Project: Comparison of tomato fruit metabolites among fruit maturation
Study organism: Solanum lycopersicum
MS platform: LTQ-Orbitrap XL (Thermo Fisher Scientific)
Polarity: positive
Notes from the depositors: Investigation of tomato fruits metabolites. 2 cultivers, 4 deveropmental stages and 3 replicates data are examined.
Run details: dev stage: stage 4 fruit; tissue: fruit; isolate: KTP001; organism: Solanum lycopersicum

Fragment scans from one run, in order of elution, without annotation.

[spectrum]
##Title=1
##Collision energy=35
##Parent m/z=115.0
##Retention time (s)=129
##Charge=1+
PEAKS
  86.8	344
  96.9	17
  114.8	999

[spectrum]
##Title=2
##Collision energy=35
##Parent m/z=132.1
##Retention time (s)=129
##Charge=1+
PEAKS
  85.8	999
  131.9	64

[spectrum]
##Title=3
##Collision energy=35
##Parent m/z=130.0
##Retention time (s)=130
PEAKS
  83.8	326
  112.9	7
  129.9	999

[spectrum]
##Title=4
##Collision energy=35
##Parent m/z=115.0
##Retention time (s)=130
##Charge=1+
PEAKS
  86.9	342
  96.8	24
  114.8	999

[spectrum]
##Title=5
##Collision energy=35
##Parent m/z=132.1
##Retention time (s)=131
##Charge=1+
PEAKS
  85.9	999
  131.9	67

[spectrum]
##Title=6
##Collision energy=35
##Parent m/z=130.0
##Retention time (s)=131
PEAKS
  83.8	309
  101.9	9
  112.9	7
  129.8	999

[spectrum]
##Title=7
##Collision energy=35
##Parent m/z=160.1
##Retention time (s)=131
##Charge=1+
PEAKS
  159.9	999

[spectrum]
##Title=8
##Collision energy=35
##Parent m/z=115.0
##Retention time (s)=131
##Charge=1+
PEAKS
  86.9	365
  96.9	25
  114.8	999

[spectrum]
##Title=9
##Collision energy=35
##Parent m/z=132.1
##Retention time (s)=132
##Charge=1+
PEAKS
  85.8	999
  131.9	61

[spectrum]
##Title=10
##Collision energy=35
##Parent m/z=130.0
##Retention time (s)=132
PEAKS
  83.8	324
  101.9	8
  129.8	999

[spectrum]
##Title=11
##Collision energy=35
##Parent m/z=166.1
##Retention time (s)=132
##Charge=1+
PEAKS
  119.9	999
  149.0	48
  165.9	126

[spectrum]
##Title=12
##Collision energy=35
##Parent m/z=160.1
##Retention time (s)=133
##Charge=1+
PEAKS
  159.9	999

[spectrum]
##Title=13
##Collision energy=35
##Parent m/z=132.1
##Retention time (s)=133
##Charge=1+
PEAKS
  85.9	999
  132.0	66

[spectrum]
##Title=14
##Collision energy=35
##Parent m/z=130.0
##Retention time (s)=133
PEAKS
  83.8	343
  101.9	11
  129.9	999

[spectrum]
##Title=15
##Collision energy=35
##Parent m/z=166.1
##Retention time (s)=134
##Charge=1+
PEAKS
  119.9	999
  149.0	38
  165.9	80

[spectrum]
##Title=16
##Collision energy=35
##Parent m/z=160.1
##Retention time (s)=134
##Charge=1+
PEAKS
  159.9	999

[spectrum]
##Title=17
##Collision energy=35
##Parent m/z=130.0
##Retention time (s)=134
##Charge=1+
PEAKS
  83.8	337
  101.9	10
  129.8	999

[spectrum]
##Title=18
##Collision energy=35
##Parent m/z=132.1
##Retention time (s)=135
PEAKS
  85.8	999
  132.0	52

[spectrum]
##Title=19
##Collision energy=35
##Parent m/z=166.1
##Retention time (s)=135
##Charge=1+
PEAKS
  119.9	999
  148.9	34
  165.9	87

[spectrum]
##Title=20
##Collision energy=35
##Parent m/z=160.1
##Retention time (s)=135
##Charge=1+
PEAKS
  159.9	999

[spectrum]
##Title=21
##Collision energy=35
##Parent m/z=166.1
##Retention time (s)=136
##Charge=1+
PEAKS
  119.8	999
  148.9	48
  165.9	107

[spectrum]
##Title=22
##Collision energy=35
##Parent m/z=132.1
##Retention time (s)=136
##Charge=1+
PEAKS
  85.8	999
  131.9	64

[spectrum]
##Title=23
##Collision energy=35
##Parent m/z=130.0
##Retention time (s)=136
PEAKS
  83.8	316
  102.0	11
  112.9	6
  129.8	999

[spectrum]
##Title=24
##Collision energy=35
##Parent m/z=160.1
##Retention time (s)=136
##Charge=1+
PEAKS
  159.9	999

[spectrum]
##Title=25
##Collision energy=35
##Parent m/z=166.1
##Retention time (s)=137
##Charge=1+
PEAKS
  119.9	999
  148.9	54
  165.9	97

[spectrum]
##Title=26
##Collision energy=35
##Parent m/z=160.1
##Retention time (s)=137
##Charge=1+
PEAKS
  160.0	999

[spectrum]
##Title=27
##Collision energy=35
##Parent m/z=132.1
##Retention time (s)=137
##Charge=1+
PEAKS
  85.8	999
  131.9	68

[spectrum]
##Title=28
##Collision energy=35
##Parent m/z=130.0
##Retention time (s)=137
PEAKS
  83.8	330
  102.0	12
  129.9	999

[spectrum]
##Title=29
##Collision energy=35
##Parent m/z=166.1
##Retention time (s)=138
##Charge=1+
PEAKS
  119.8	999
  149.0	46
  165.9	94

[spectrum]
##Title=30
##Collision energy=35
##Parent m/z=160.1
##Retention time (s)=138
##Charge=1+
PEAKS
  159.9	999

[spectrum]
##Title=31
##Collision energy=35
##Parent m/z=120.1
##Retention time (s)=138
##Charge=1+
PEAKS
  73.9	12
  101.9	14
  120.0	999

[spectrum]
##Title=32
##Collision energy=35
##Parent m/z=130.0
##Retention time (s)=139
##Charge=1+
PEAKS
  83.8	328
  102.0	12
  129.9	999

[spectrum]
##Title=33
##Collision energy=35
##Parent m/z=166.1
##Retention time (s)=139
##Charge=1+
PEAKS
  119.9	999
  149.0	48
  166.0	93

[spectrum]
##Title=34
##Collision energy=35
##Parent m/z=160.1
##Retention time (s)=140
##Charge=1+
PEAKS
  160.0	999

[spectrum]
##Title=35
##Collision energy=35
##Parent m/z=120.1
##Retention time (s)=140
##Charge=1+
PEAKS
  73.9	9
  101.9	11
  119.8	999

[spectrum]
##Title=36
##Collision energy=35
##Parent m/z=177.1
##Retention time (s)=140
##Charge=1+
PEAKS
  160.0	999

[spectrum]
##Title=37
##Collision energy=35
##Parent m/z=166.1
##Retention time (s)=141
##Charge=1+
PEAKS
  119.9	999
  148.9	30
  165.9	58

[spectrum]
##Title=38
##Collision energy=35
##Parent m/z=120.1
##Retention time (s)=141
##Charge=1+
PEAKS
  74.0	6
  101.9	7
  120.0	999

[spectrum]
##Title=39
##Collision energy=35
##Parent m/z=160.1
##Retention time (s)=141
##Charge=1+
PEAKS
  159.9	999

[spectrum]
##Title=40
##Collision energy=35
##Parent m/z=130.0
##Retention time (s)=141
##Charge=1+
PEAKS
  83.8	332
  101.9	12
  129.9	999

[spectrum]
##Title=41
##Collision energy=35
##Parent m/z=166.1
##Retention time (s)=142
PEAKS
  119.9	999
  148.9	43
  165.9	116

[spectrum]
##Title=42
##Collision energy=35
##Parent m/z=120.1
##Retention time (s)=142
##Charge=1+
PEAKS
  119.8	999

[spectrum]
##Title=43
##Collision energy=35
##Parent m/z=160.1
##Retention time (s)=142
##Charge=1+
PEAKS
  159.9	999

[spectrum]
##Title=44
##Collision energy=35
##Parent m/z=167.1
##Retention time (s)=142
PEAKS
  120.0	180
  120.9	999
  149.8	50
  166.9	116

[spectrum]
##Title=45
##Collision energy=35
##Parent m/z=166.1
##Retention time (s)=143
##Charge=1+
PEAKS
  119.9	999
  149.0	44
  165.9	98

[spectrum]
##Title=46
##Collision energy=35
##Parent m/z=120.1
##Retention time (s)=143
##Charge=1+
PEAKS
  119.9	999

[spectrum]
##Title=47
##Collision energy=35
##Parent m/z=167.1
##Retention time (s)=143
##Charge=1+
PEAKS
  119.9	146
  120.9	999
  149.8	50
  166.9	107

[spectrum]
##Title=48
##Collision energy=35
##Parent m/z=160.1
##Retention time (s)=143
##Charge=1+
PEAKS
  159.9	999

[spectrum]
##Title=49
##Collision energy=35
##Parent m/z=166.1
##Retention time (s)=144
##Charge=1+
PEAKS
  119.9	999
  148.9	43
  165.9	93

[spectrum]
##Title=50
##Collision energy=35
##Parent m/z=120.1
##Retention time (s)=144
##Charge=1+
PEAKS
  119.9	999

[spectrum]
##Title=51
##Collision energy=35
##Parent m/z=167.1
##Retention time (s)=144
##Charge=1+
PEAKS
  119.9	130
  120.9	999
  150.0	47
  166.9	113

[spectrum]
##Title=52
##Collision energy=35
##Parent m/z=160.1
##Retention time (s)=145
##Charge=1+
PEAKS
  159.9	999

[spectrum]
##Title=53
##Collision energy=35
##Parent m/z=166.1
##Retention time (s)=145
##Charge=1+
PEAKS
  119.9	999
  148.9	34
  166.0	64

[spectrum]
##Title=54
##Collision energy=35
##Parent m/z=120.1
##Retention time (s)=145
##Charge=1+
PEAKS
  119.9	999

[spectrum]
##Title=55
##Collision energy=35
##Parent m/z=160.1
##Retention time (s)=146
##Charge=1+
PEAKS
  159.9	999

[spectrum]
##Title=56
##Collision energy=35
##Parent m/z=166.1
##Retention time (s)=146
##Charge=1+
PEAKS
  120.0	999
  148.9	31
  165.9	56

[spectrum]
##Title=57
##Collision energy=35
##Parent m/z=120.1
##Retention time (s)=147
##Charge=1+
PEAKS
  119.9	999

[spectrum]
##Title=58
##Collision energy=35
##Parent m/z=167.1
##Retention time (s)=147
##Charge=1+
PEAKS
  120.0	179
  120.9	999
  149.9	48
  166.9	112

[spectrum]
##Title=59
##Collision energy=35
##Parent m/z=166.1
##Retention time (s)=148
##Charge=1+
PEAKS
  119.9	999
  148.8	32
  165.9	57

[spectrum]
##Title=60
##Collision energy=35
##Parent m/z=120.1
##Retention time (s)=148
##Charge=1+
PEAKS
  119.8	999
